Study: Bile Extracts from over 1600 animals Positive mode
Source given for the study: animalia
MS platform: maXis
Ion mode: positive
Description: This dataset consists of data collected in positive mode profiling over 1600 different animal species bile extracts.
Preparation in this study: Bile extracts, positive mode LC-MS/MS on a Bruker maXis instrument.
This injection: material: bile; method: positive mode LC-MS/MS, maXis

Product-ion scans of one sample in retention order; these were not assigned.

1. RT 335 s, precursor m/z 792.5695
<productMz>792.5743 203.1660 189.1508 184.0704 177.1121 159.1379 147.1023 145.1211 133.0859 103.0754</productMz>
<rel_int>26 68 33 42 38 100 25 87 53 31</rel_int>

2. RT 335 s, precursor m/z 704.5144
<productMz>203.1661 191.1237 189.1472 184.0736 177.1078 159.1406 147.1039 145.1219 133.0874 103.0763</productMz>
<rel_int>35 9 13 100 10 35 13 38 12 10</rel_int>

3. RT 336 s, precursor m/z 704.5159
<productMz>704.5208 203.1613 191.1224 184.0733 159.1400 147.1052 145.1219 133.0863 103.0715 101.0968</productMz>
<rel_int>11 28 8 100 55 10 28 9 8 14</rel_int>

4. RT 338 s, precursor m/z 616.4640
<productMz>205.1456 203.1663 189.1424 161.1168 159.1376 145.1239 133.0890 131.1043 103.0754 101.0604</productMz>
<rel_int>16 54 16 15 100 44 23 16 28 15</rel_int>

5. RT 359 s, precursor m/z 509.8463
<productMz>476.3120 322.3085 304.3032 210.0536 203.1653 184.0719 177.1133 159.1395 145.1243 133.0866</productMz>
<rel_int>71 45 38 100 39 70 72 65 51 72</rel_int>

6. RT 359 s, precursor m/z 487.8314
<productMz>205.1463 203.1647 191.1273 189.1466 177.1119 159.1403 147.1005 145.1228 133.0873 103.0766</productMz>
<rel_int>28 82 62 31 57 73 50 100 65 35</rel_int>

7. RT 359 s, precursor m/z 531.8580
<productMz>304.3030 292.0931 203.1658 191.1249 177.1113 159.1374 147.1044 145.1221 133.0864 103.0771</productMz>
<rel_int>44 37 49 40 55 100 49 30 74 32</rel_int>

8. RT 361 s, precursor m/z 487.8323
<productMz>417.2446 373.2218 203.1619 199.0959 191.1270 177.1095 159.1382 147.1012 145.1225 133.0861</productMz>
<rel_int>16 17 38 22 16 32 100 24 47 35</rel_int>

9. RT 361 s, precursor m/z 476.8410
<productMz>339.2889 308.2957 265.2495 203.1591 191.1279 177.1182 159.1386 147.1037 145.1254 133.0850</productMz>
<rel_int>100 12 5 5 5 5 8 4 7 11</rel_int>

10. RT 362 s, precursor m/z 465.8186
<productMz>341.2177 217.1764 203.1631 191.1277 189.1497 177.1123 161.1204 159.1377 133.0868 103.0771</productMz>
<rel_int>23 24 66 27 26 39 20 100 32 41</rel_int>

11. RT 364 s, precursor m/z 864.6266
<productMz>864.6323 544.3289 485.2593 203.1650 191.1276 177.1146 159.1378 147.1024 145.1235 103.0758</productMz>
<rel_int>26 27 19 58 23 18 100 17 40 30</rel_int>

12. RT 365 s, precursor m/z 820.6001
<productMz>820.5988 203.1643 189.1501 159.1391 145.1208 133.0841 131.1069 115.1133 103.0762 101.0963</productMz>
<rel_int>22 57 21 100 40 19 14 14 23 26</rel_int>

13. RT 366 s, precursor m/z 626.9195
<productMz>624.0331 203.1634 191.1261 189.1476 177.1125 159.1386 147.1023 145.1207 133.0859 103.0759</productMz>
<rel_int>60 75 67 38 86 76 36 67 100 56</rel_int>

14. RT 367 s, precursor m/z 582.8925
<productMz>208.1383 203.1633 191.1257 189.1490 186.1252 177.1102 159.1368 147.1015 145.1223 133.0853</productMz>
<rel_int>34 72 48 46 42 61 70 65 98 100</rel_int>

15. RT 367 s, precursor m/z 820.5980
<productMz>820.6002 217.1815 203.1587 191.1303 184.0733 173.1537 159.1373 147.1032 145.1242 133.0849</productMz>
<rel_int>19 21 23 14 17 21 100 20 18 18</rel_int>

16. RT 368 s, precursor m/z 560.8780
<productMz>213.1110 203.1643 191.1275 189.1472 186.1244 177.1130 159.1377 147.1003 145.1229 133.0871</productMz>
<rel_int>28 58 51 43 27 51 51 60 100 62</rel_int>

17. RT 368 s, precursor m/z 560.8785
<productMz>203.1627 191.1263 189.1482 186.1218 177.1125 159.1371 147.1018 145.1210 133.0862 103.0744</productMz>
<rel_int>78 53 54 47 50 96 48 90 100 36</rel_int>

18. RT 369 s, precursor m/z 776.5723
<productMz>776.5703 217.1789 203.1640 184.0727 159.1377 147.1033 146.9829 145.1222 133.0885 103.0773</productMz>
<rel_int>17 30 22 100 73 27 31 23 17 17</rel_int>

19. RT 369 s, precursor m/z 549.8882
<productMz>547.3822 203.1636 191.1279 189.1512 184.0734 177.1130 159.1387 147.1011 145.1223 133.0866</productMz>
<rel_int>26 52 62 28 78 61 70 34 66 100</rel_int>

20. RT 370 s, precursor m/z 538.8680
<productMz>537.3382 213.1127 203.1631 191.1285 177.1142 159.1371 147.1017 145.1238 133.0866 103.0755</productMz>
<rel_int>74 32 50 43 48 69 39 64 100 29</rel_int>

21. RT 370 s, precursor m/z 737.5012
<productMz>737.5013 421.2420 203.1627 189.1523 185.0774 184.0739 177.1115 159.1412 145.1227 133.0856</productMz>
<rel_int>100 1 1 1 1 10 1 1 1 2</rel_int>

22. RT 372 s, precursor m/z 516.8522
<productMz>459.2466 203.1649 191.1292 189.1487 184.0722 159.1379 147.1006 145.1225 133.0850 103.0768</productMz>
<rel_int>63 53 42 56 62 72 49 79 100 38</rel_int>

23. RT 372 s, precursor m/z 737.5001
<productMz>737.5010 421.2259 203.1718 191.1230 185.0794 184.0737 177.1151 159.1356 134.0852 133.0865</productMz>
<rel_int>100 1 1 1 1 15 1 1 1 2</rel_int>

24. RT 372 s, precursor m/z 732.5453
<productMz>421.2285 217.1813 185.0779 184.0743 177.1112 173.1533 159.1393 145.1246 133.0883 103.0758</productMz>
<rel_int>8 8 6 100 8 15 12 6 9 8</rel_int>

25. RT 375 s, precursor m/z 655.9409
<productMz>203.1642 191.1279 189.1495 186.1251 179.1159 177.1102 159.1385 147.1027 145.1227 133.0866</productMz>
<rel_int>65 54 51 52 38 48 73 69 100 89</rel_int>

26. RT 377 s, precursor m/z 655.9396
<productMz>203.1645 193.1304 191.1250 186.1258 177.1122 159.1372 147.1040 145.1234 133.0863 103.0753</productMz>
<rel_int>51 38 35 43 74 100 35 72 92 39</rel_int>

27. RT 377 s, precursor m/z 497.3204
<productMz>497.3185 495.3069 494.3400 475.2800 313.2721 199.1002 185.0717 184.0745 159.1360 104.1078</productMz>
<rel_int>100 4 4 5 5 6 5 76 12 16</rel_int>

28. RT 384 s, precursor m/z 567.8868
<productMz>203.1630 191.1265 189.1479 184.0748 177.1122 159.1374 147.1013 145.1226 133.0870 103.0722</productMz>
<rel_int>61 51 36 37 62 100 52 86 88 40</rel_int>

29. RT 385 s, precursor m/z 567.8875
<productMz>205.1435 203.1620 191.1278 184.0754 177.1135 173.1514 159.1363 147.1027 145.1197 133.0856</productMz>
<rel_int>37 39 42 36 98 46 100 36 37 100</rel_int>

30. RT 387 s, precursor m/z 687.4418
<productMz>687.4382 208.1393 203.1643 193.1333 191.1272 186.1251 159.1376 145.1216 133.0865 103.0749</productMz>
<rel_int>100 7 7 7 7 8 12 7 8 7</rel_int>

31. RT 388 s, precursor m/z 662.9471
<productMz>203.1645 191.1269 189.1478 186.1236 179.1134 177.1126 159.1367 147.1017 145.1216 133.0842</productMz>
<rel_int>38 48 33 48 38 52 100 54 66 68</rel_int>

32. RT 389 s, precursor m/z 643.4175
<productMz>643.4109 208.1372 203.1649 191.1275 186.1256 177.1158 159.1373 147.0996 145.1227 133.0863</productMz>
<rel_int>100 4 5 4 7 7 6 4 8 8</rel_int>

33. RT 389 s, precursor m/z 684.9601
<productMz>683.4327 203.1593 193.1331 191.1271 177.1132 159.1380 147.1015 145.1231 133.0860 103.0771</productMz>
<rel_int>85 36 34 43 66 100 60 34 89 33</rel_int>

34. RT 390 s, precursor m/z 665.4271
<productMz>665.4251 203.1644 193.1291 191.1249 177.1090 159.1358 147.1019 145.1256 133.0859 115.1106</productMz>
<rel_int>100 6 9 6 9 10 7 5 11 6</rel_int>

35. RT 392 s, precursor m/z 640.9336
<productMz>639.4098 331.2255 203.1639 191.1292 186.1229 177.1136 159.1361 147.1034 133.0854 103.0758</productMz>
<rel_int>43 42 41 41 38 57 100 38 82 44</rel_int>

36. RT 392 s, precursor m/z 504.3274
<productMz>504.3231 433.2316 313.2722 195.0032 192.0033 191.1266 189.1502 177.1145 159.1337 133.0864</productMz>
<rel_int>100 40 11 15 15 8 8 9 15 8</rel_int>

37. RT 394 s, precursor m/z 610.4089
<productMz>359.1997 203.1657 199.0935 191.1281 177.1121 159.1383 147.1007 145.1238 133.0868 115.1112</productMz>
<rel_int>30 41 27 41 76 98 53 64 100 29</rel_int>

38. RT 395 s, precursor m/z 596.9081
<productMz>215.1465 203.1651 193.1344 191.1297 186.1273 177.1123 159.1382 147.1019 145.1223 133.0856</productMz>
<rel_int>29 61 43 43 38 37 100 42 55 73</rel_int>

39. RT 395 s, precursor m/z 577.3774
<productMz>577.3730 203.1609 191.1276 189.1519 186.1265 177.1131 159.1371 147.1018 145.1216 133.0868</productMz>
<rel_int>100 4 5 3 3 4 5 4 3 7</rel_int>

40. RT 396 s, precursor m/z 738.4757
<productMz>738.4759 203.1610 193.1332 186.1229 184.0726 177.1128 159.1372 147.1012 145.1234 133.0845</productMz>
<rel_int>100 13 11 13 83 17 15 13 11 18</rel_int>

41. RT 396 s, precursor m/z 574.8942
<productMz>215.1448 203.1622 193.1297 191.1271 189.1485 177.1108 159.1366 147.0978 145.1236 133.0859</productMz>
<rel_int>43 49 45 56 38 45 83 49 78 100</rel_int>

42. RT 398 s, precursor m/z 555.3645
<productMz>555.3591 193.1299 191.1269 189.1503 177.1113 159.1335 147.1038 145.1243 133.0855 103.0758</productMz>
<rel_int>100 4 6 5 5 5 6 4 7 4</rel_int>

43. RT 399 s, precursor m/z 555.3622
<productMz>555.3589 359.2010 203.1633 191.1259 177.1113 159.1367 147.1003 145.1253 133.0856 103.0748</productMz>
<rel_int>100 3 3 3 3 7 2 3 4 3</rel_int>

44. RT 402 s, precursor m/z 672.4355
<productMz>672.4352 213.1086 193.1340 191.1245 177.1140 159.1394 147.1022 145.1220 133.0854 103.0751</productMz>
<rel_int>100 3 5 4 5 7 4 3 6 3</rel_int>

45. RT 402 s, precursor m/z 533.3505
<productMz>533.3444 403.2230 203.1628 193.1297 186.1270 177.1111 159.1385 147.1016 145.1272 133.0866</productMz>
<rel_int>100 2 5 3 2 3 5 3 3 4</rel_int>

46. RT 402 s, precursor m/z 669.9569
<productMz>215.1425 203.1600 193.1320 191.1255 186.1230 177.1122 159.1377 147.1004 145.1229 133.0855</productMz>
<rel_int>30 28 56 36 38 37 85 30 64 100</rel_int>

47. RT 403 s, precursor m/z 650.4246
<productMz>650.4206 349.2323 193.1312 191.1251 184.0733 177.1137 159.1392 147.1015 145.1230 133.0864</productMz>
<rel_int>100 4 4 3 4 4 5 4 3 7</rel_int>

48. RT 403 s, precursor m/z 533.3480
<productMz>533.3484 460.2463 459.2364 403.2381 329.1900 309.1864 177.1101 159.1389 147.1042 133.0894</productMz>
<rel_int>100 4 5 2 2 3 2 4 5 2</rel_int>

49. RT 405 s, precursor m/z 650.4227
<productMz>650.4209 349.2369 203.1648 193.1333 191.1225 184.0731 159.1387 147.1017 145.1213 133.0851</productMz>
<rel_int>100 3 5 4 3 11 6 6 3 9</rel_int>

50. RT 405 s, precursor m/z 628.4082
<productMz>628.4086 203.1615 193.1294 191.1269 186.1260 177.1109 159.1362 147.1039 145.1187 133.0871</productMz>
<rel_int>100 4 2 4 4 4 3 3 2 6</rel_int>

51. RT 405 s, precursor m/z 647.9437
<productMz>646.4133 645.4010 470.3648 469.3660 191.1290 184.0723 177.1119 159.1399 147.1035 133.0852</productMz>
<rel_int>16 18 40 100 18 43 18 38 20 34</rel_int>

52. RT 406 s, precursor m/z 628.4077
<productMz>628.4070 199.0911 193.1346 191.1290 186.1245 177.1114 159.1372 147.0995 145.1209 133.0857</productMz>
<rel_int>100 2 2 2 4 2 5 2 3 4</rel_int>

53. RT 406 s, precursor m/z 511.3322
<productMz>511.3332 509.2768 509.2204 478.3228 340.2974 339.2870 235.1483 159.1384 133.0871 103.0758</productMz>
<rel_int>100 6 6 7 8 24 6 15 9 14</rel_int>

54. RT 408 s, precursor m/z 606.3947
<productMz>606.3945 215.1494 193.1290 191.1265 177.1138 165.0938 159.1418 147.1006 133.0846 103.0767</productMz>
<rel_int>100 3 4 5 4 3 5 4 8 3</rel_int>

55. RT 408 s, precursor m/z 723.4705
<productMz>723.4664 203.1655 193.1293 191.1310 186.1224 184.0743 177.1137 159.1401 147.1000 133.0872</productMz>
<rel_int>100 15 12 17 12 27 21 17 11 19</rel_int>

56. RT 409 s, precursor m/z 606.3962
<productMz>606.3936 203.1641 193.1353 191.1309 191.1052 177.1127 159.1387 147.1044 133.0859 103.0743</productMz>
<rel_int>100 2 3 4 2 3 4 3 6 4</rel_int>

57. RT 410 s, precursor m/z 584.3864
<productMz>584.3841 582.6973 203.1635 199.0922 193.1265 191.1297 177.1081 159.1372 147.1010 133.0858</productMz>
<rel_int>100 5 3 4 3 6 5 7 8 7</rel_int>

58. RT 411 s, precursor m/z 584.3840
<productMz>584.3828 582.6966 279.2126 193.1339 191.1274 177.1121 159.1384 147.1006 133.0877 103.0736</productMz>
<rel_int>100 2 2 2 2 3 3 4 7 2</rel_int>

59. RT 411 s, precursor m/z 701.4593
<productMz>701.4538 203.1617 191.1285 185.0780 184.0730 177.1135 159.1391 147.1010 145.1211 133.0865</productMz>
<rel_int>40 2 2 3 100 3 3 5 3 5</rel_int>

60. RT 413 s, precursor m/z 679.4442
<productMz>679.4422 213.1094 191.1307 186.1264 184.0761 177.1134 159.1375 147.1024 145.1229 133.0863</productMz>
<rel_int>100 5 8 5 8 6 9 8 6 12</rel_int>

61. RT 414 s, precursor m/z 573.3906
<productMz>445.2796 373.2197 205.1416 203.1634 191.1281 177.1118 159.1357 147.1021 133.0861 103.0728</productMz>
<rel_int>44 42 53 59 55 72 89 51 100 47</rel_int>

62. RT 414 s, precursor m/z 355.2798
<productMz>355.2800 353.2619 338.3757 303.1844 264.2653 185.0866 184.0736 155.0273 109.1003 101.0450</productMz>
<rel_int>100 3 2 1 1 2 16 1 2 2</rel_int>

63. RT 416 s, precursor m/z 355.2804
<productMz>355.2799 353.2608 303.1707 265.2289 237.2116 185.0808 184.0745 125.0028 107.0832 98.9835</productMz>
<rel_int>100 5 4 3 3 7 41 8 3 3</rel_int>

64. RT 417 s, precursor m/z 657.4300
<productMz>657.4336 213.1127 193.1319 191.1286 177.1122 159.1401 147.1016 145.1225 133.0857 117.0938</productMz>
<rel_int>100 3 3 6 6 5 6 4 8 3</rel_int>

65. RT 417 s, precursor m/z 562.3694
<productMz>562.3700 478.3184 333.1475 307.2176 205.1424 177.1178 173.1501 147.0983 145.1265 133.0848</productMz>
<rel_int>100 15 15 18 9 11 8 15 8 15</rel_int>

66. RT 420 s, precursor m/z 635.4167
<productMz>635.4160 213.1086 205.1430 191.1297 180.1031 177.1113 159.1399 147.1012 133.0862 103.0765</productMz>
<rel_int>100 5 7 9 5 10 8 11 8 9</rel_int>

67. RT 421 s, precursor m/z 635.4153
<productMz>635.4162 213.1117 203.1646 199.0910 191.1293 180.1084 177.1109 147.1034 133.0842 103.0744</productMz>
<rel_int>100 6 6 5 12 6 11 12 11 7</rel_int>

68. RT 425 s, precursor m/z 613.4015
<productMz>613.3986 213.1080 205.1450 203.1620 191.1217 187.1155 177.1094 173.1517 159.1393 133.0866</productMz>
<rel_int>100 9 14 8 10 11 16 11 11 25</rel_int>

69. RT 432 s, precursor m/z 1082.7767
<productMz>756.5442 755.5402 754.5344 696.4690 695.4603 695.3279 572.4718 571.4695 549.4852 146.9825</productMz>
<rel_int>15 46 100 12 34 3 7 17 6 20</rel_int>

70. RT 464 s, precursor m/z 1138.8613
<productMz>783.5695 782.5638 781.5540 780.5491 723.4855 722.4803 721.4786 597.4827 184.0734 146.9823</productMz>
<rel_int>13 34 51 100 9 11 23 13 8 9</rel_int>

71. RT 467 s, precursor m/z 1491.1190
<productMz>1491.1322 780.5400 760.5693 759.5754 758.5697 734.5650 733.5611 732.5533 732.4686 184.0730</productMz>
<rel_int>35 9 14 29 47 11 24 43 12 100</rel_int>

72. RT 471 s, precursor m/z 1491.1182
<productMz>1491.1279 780.5661 760.5709 759.5684 758.5704 735.5460 734.5663 733.5564 732.5566 184.0728</productMz>
<rel_int>24 6 11 25 47 4 11 22 41 100</rel_int>

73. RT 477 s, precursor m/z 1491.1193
<productMz>780.5481 760.5790 759.5724 758.5698 735.5729 734.5583 733.5551 732.5562 185.0796 184.0737</productMz>
<rel_int>8 15 24 44 4 13 20 41 9 100</rel_int>

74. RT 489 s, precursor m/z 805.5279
<productMz>750.5056 749.5085 748.4990 747.4927 625.5154 624.5031 623.5013 601.5182 184.0733 146.9820</productMz>
<rel_int>9 35 24 54 20 13 36 9 100 44</rel_int>

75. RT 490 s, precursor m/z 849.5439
<productMz>847.8033 782.5629 781.5482 780.5528 722.4816 721.4813 597.4830 575.5019 146.9816 133.0864</productMz>
<rel_int>18 27 49 100 25 49 50 16 58 16</rel_int>

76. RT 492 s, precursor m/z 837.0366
<productMz>837.0375 835.3405 835.1207 834.9258 834.5959 780.5493 769.5585 768.5535 184.0736 133.0860</productMz>
<rel_int>20 12 11 17 20 16 10 21 100 14</rel_int>

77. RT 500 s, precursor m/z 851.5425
<productMz>784.5737 783.5594 782.5672 781.5549 780.5506 721.4653 191.1322 177.1133 147.1021 133.0860</productMz>
<rel_int>22 32 67 70 100 28 20 20 24 19</rel_int>

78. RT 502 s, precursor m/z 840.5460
<productMz>840.5414 838.5388 838.3513 838.1358 837.9323 837.7360 837.5439 829.1219 184.0726 133.0880</productMz>
<rel_int>100 32 35 40 46 42 30 23 64 34</rel_int>

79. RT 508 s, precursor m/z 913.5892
<productMz>913.5979 806.5596 782.5504 781.5557 781.5040 780.5498 325.0031 203.1637 146.9827 133.0858</productMz>
<rel_int>15 19 30 21 19 100 17 21 19 14</rel_int>

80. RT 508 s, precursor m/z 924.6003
<productMz>922.9999 922.0123 856.5813 806.5540 780.5612 325.0045 184.0730 159.1390 145.1187 133.0862</productMz>
<rel_int>34 100 65 25 19 24 19 25 24 45</rel_int>

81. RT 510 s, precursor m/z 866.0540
<productMz>866.0598 864.5414 864.2299 863.9005 863.5646 862.5695 810.5918 796.5797 795.5607 794.5722</productMz>
<rel_int>93 32 35 44 43 33 35 47 47 100</rel_int>

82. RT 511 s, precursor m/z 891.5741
<productMz>891.5818 889.5681 887.7972 833.5676 768.5684 757.5530 756.5518 756.5038 421.2323 133.0880</productMz>
<rel_int>100 20 18 22 17 19 42 20 19 29</rel_int>

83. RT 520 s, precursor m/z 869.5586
<productMz>869.5609 866.5524 866.0609 782.5524 213.1113 191.1306 186.1217 177.1091 159.1431 133.0831</productMz>
<rel_int>100 19 12 24 10 10 10 10 12 10</rel_int>

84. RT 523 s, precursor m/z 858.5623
<productMz>858.5637 856.5845 855.5712 855.3590 855.1647 855.0677 854.9515 843.5444 843.3335 177.1125</productMz>
<rel_int>100 13 24 20 25 18 23 12 14 12</rel_int>

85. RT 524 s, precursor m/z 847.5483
<productMz>847.5493 843.9525 843.7534 843.5453 834.5336 783.5720 782.5670 782.4384 780.5460 723.4932</productMz>
<rel_int>43 9 9 9 7 30 100 8 8 16</rel_int>

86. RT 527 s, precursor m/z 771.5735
<productMz>770.0011 769.8978 761.5867 760.5844 758.4879 756.5511 723.4936 599.4974 184.0735 146.9827</productMz>
<rel_int>7 11 7 16 7 11 10 6 100 12</rel_int>

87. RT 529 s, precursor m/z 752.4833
<productMz>752.4904 750.4865 750.2851 750.0827 749.8832 749.6827 749.4822 697.4803 573.4854 146.9818</productMz>
<rel_int>61 41 49 100 77 79 48 68 38 44</rel_int>

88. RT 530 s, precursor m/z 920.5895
<productMz>917.6182 917.2701 850.5466 784.5826 783.5703 782.5685 724.4896 723.4935 599.4986 146.9847</productMz>
<rel_int>10 5 8 15 52 100 8 15 6 8</rel_int>

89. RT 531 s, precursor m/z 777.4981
<productMz>777.5034 775.6031 774.6031 761.4828 761.2866 723.4930 721.4812 599.5005 184.0735 146.9814</productMz>
<rel_int>48 16 18 15 16 46 17 30 100 26</rel_int>

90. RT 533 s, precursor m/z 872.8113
<productMz>872.8129 869.8068 869.5731 846.3503 846.1559 808.5912 806.5660 783.5710 782.5564 133.0864</productMz>
<rel_int>100 29 26 25 21 39 29 21 33 24</rel_int>

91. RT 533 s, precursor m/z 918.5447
<productMz>916.9356 850.5580 784.5803 783.5713 782.5651 780.5600 724.5064 723.4939 599.5001 146.9839</productMz>
<rel_int>3 6 14 48 100 5 6 15 5 4</rel_int>

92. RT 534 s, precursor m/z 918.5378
<productMz>850.5601 785.5890 784.5770 784.5169 783.5702 782.5688 782.4091 724.5026 723.4910 599.4972</productMz>
<rel_int>9 5 15 6 50 100 6 7 14 5</rel_int>

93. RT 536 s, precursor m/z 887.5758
<productMz>887.5835 884.5822 884.3867 884.3411 884.1806 884.0569 883.8323 783.5677 782.5640 756.5543</productMz>
<rel_int>100 29 15 16 15 21 15 19 33 20</rel_int>

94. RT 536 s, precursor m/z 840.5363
<productMz>840.5436 838.1375 837.9439 837.7394 837.5413 837.3455 828.7399 828.5322 782.5695 184.0742</productMz>
<rel_int>79 33 61 67 83 63 40 29 100 31</rel_int>

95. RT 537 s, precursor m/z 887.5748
<productMz>887.5818 884.5700 884.3857 884.3375 884.0952 851.0609 783.5637 782.5677 756.5430 723.4873</productMz>
<rel_int>100 25 15 13 21 13 19 43 18 13</rel_int>

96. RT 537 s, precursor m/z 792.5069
<productMz>792.5178 790.9116 790.7111 790.5070 790.3129 789.8438 789.6375 789.5002 789.3420 184.0740</productMz>
<rel_int>58 74 86 86 39 21 24 31 20 100</rel_int>

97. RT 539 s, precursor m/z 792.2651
<productMz>792.2662 790.7098 790.5102 790.3055 789.8428 789.6702 789.5060 782.1159 781.9000 184.0733</productMz>
<rel_int>48 80 71 40 21 28 24 15 18 100</rel_int>

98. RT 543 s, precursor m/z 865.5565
<productMz>865.5662 862.5500 862.3221 862.0671 861.8059 849.3513 849.1517 796.5866 783.5847 782.5639</productMz>
<rel_int>100 17 14 16 15 15 15 21 15 27</rel_int>

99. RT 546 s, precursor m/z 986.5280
<productMz>850.5444 784.5767 783.5674 782.5664 724.5036 723.4922 600.5057 599.4984 577.5201 146.9808</productMz>
<rel_int>7 11 42 100 9 25 7 13 9 16</rel_int>

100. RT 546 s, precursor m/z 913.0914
<productMz>913.1013 910.4960 909.5244 784.5775 784.5123 783.5723 782.5643 780.5532 756.5609 723.4838</productMz>
<rel_int>16 8 8 17 8 61 100 12 10 15</rel_int>

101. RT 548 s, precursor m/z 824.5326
<productMz>822.9308 822.7371 822.5285 811.5106 811.3262 811.1158 810.9228 757.5428 756.5533 697.4791</productMz>
<rel_int>60 65 48 25 26 24 31 30 100 22</rel_int>

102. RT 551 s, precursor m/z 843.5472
<productMz>843.5513 840.7526 840.5350 840.3412 840.1561 831.5411 831.3311 783.5740 782.5640 723.4960</productMz>
<rel_int>100 39 54 43 31 34 39 49 89 28</rel_int>

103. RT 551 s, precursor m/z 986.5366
<productMz>850.5694 784.5757 783.5695 782.5645 756.5549 724.4933 723.4905 600.5095 599.5006 146.9819</productMz>
<rel_int>8 18 51 100 6 14 28 9 18 20</rel_int>

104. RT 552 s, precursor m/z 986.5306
<productMz>850.5684 784.5745 783.5701 782.5698 724.4926 723.4917 600.5115 599.4990 577.4999 146.9827</productMz>
<rel_int>7 11 60 100 14 37 8 16 6 13</rel_int>

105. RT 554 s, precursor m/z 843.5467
<productMz>843.5417 841.5217 840.7405 840.5422 840.3491 831.5462 784.5697 783.5694 782.5679 723.4913</productMz>
<rel_int>76 19 28 43 20 18 18 60 100 25</rel_int>

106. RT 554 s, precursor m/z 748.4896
<productMz>748.4945 746.8829 746.6819 746.4785 746.2885 745.8160 745.6505 745.4778 745.3117 184.0735</productMz>
<rel_int>43 75 100 88 46 27 25 42 44 38</rel_int>

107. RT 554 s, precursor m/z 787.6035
<productMz>787.6021 785.0145 784.9133 784.7550 784.7097 784.5696 784.5101 784.3087 783.5704 184.0735</productMz>
<rel_int>7 9 12 8 13 14 21 8 16 100</rel_int>

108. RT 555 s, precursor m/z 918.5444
<productMz>785.5837 784.5676 783.5709 782.5668 724.4997 723.4955 600.5024 599.5027 577.5209 146.9818</productMz>
<rel_int>5 12 43 100 15 35 12 26 12 34</rel_int>

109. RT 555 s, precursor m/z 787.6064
<productMz>785.2855 785.1074 785.0156 784.9082 784.7667 784.7062 784.5100 784.3228 783.5707 184.0736</productMz>
<rel_int>12 13 18 19 13 24 40 12 27 100</rel_int>

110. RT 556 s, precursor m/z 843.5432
<productMz>843.5516 841.5208 841.1584 840.7292 840.5312 840.3506 840.1532 783.5717 782.5682 723.4972</productMz>
<rel_int>90 26 24 22 39 25 27 63 100 41</rel_int>

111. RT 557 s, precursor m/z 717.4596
<productMz>717.4675 715.5984 714.4688 714.2973 714.1240 713.9594 713.7874 713.6335 706.6240 706.4564</productMz>
<rel_int>100 17 26 21 26 26 37 16 15 15</rel_int>

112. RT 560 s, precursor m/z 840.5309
<productMz>840.5327 821.7915 821.5370 813.9174 784.5762 783.5700 782.5677 724.5092 723.4858 184.0735</productMz>
<rel_int>45 9 10 14 14 48 100 10 21 10</rel_int>

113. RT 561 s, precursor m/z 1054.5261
<productMz>784.5963 784.5668 783.5738 783.4718 782.5683 724.4980 723.5004 599.4848 577.5231 146.9832</productMz>
<rel_int>11 8 38 7 100 7 20 13 8 19</rel_int>

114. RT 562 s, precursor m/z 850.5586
<productMz>847.0549 784.5757 783.5710 782.5691 724.4974 723.4946 600.5089 599.5035 577.5190 146.9830</productMz>
<rel_int>7 13 47 100 17 45 14 32 14 47</rel_int>

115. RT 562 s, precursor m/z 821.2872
<productMz>821.2887 818.6971 805.5075 805.3292 805.1212 804.9292 796.5210 796.1262 756.5496 421.2351</productMz>
<rel_int>81 23 32 30 44 32 24 26 100 27</rel_int>

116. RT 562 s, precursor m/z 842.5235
<productMz>842.5251 840.7275 840.5338 814.1282 813.9404 784.5135 783.5770 782.5706 723.4938 184.0760</productMz>
<rel_int>21 21 39 15 14 16 59 100 24 14</rel_int>

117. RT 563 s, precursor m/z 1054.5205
<productMz>784.5753 783.5764 782.5719 782.4467 724.4971 723.4904 599.5027 560.4957 517.4598 146.9806</productMz>
<rel_int>12 59 100 16 24 28 20 22 11 15</rel_int>

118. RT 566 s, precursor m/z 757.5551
<productMz>757.5520 755.4834 755.3130 755.1426 754.9878 697.4732 573.4849 185.0767 184.0729 146.9815</productMz>
<rel_int>9 4 4 4 4 7 4 4 100 6</rel_int>
